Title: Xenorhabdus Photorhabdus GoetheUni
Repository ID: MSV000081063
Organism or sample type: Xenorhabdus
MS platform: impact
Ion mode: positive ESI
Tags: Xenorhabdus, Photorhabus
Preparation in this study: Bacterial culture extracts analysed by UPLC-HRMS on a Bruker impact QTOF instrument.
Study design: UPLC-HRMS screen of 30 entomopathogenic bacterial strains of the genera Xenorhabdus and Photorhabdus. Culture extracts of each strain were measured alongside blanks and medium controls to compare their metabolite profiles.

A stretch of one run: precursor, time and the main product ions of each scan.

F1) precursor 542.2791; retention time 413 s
mz=120.078 int=29
mz=132.101 int=54
mz=136.074 int=100
mz=183.149 int=69
mz=337.222 int=62
mz=347.964 int=29
mz=365.217 int=33
mz=437.212 int=53
mz=473.274 int=48
mz=475.218 int=39
mz=485.736 int=38
mz=486.239 int=38
mz=528.281 int=52
mz=528.787 int=28
mz=538.974 int=47
mz=539.883 int=34
mz=540.551 int=29
mz=542.282 int=38

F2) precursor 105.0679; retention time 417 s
mz=95.048 int=92
mz=96.054 int=13
mz=102.043 int=13
mz=103.053 int=83
mz=105.069 int=100

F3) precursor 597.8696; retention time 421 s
mz=118.085 int=86
mz=157.132 int=47
mz=185.128 int=100
mz=213.160 int=14
mz=215.140 int=17
mz=217.155 int=71
mz=229.154 int=26
mz=230.112 int=23
mz=298.212 int=73
mz=326.170 int=38
mz=360.193 int=64
mz=439.254 int=20
mz=489.799 int=28
mz=490.301 int=17
mz=539.330 int=61
mz=539.828 int=19
mz=540.332 int=21
mz=568.295 int=28

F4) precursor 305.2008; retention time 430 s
mz=100.950 int=3
mz=103.052 int=7
mz=105.068 int=100
mz=106.073 int=6
mz=110.082 int=2
mz=123.043 int=3
mz=136.074 int=4
mz=141.976 int=6
mz=165.055 int=3
mz=201.138 int=9
mz=203.027 int=21
mz=214.148 int=4
mz=219.988 int=23
mz=261.015 int=13
mz=262.019 int=3
mz=263.019 int=2
mz=305.202 int=95

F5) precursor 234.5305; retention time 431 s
mz=95.059 int=83
mz=95.083 int=29
mz=97.074 int=22
mz=102.967 int=17
mz=104.980 int=24
mz=105.043 int=15
mz=105.069 int=36
mz=113.069 int=20
mz=120.044 int=33
mz=128.938 int=13
mz=134.056 int=13
mz=137.002 int=13
mz=157.042 int=18
mz=178.032 int=100
mz=178.920 int=13
mz=179.033 int=14
mz=190.033 int=47
mz=191.034 int=16

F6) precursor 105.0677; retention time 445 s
mz=95.047 int=40
mz=102.996 int=3
mz=103.053 int=100
mz=105.068 int=28

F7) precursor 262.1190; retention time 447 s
mz=95.085 int=20
mz=98.974 int=18
mz=101.078 int=21
mz=103.053 int=39
mz=105.067 int=82
mz=107.048 int=20
mz=114.993 int=18
mz=119.051 int=26
mz=131.069 int=22
mz=133.991 int=21
mz=139.088 int=19
mz=144.045 int=19
mz=144.957 int=18
mz=161.963 int=18
mz=174.966 int=19
mz=200.103 int=19
mz=210.038 int=27
mz=262.121 int=100

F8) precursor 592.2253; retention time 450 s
mz=129.101 int=3
mz=133.085 int=3
mz=147.112 int=5
mz=190.032 int=11
mz=226.155 int=5
mz=244.165 int=31
mz=245.168 int=5
mz=295.057 int=23
mz=344.182 int=3
mz=488.288 int=4
mz=539.716 int=4
mz=540.212 int=3
mz=583.222 int=38
mz=583.722 int=23
mz=584.222 int=9
mz=584.721 int=5
mz=585.223 int=4
mz=592.227 int=100

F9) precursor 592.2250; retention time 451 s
mz=129.101 int=5
mz=133.085 int=3
mz=190.031 int=7
mz=217.133 int=3
mz=226.157 int=5
mz=244.165 int=29
mz=245.168 int=7
mz=295.056 int=24
mz=296.057 int=4
mz=344.181 int=6
mz=390.077 int=3
mz=488.705 int=3
mz=547.112 int=3
mz=583.222 int=40
mz=583.723 int=31
mz=584.222 int=13
mz=584.720 int=8
mz=592.226 int=100

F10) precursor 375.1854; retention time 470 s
mz=144.080 int=100
mz=145.083 int=11
mz=232.112 int=25
mz=233.115 int=5
mz=375.185 int=7

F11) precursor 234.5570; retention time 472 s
mz=95.058 int=20
mz=99.012 int=12
mz=100.019 int=15
mz=101.004 int=8
mz=112.020 int=8
mz=114.035 int=20
mz=120.043 int=39
mz=137.004 int=9
mz=139.030 int=8
mz=153.047 int=9
mz=161.071 int=7
mz=165.048 int=12
mz=173.071 int=17
mz=178.032 int=30
mz=180.048 int=7
mz=183.059 int=13
mz=190.032 int=100
mz=191.036 int=10

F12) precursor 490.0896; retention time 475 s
mz=133.083 int=3
mz=144.081 int=2
mz=146.093 int=2
mz=196.039 int=3
mz=229.154 int=3
mz=246.001 int=3
mz=317.038 int=100
mz=318.042 int=15
mz=319.033 int=10
mz=470.050 int=2
mz=490.089 int=20
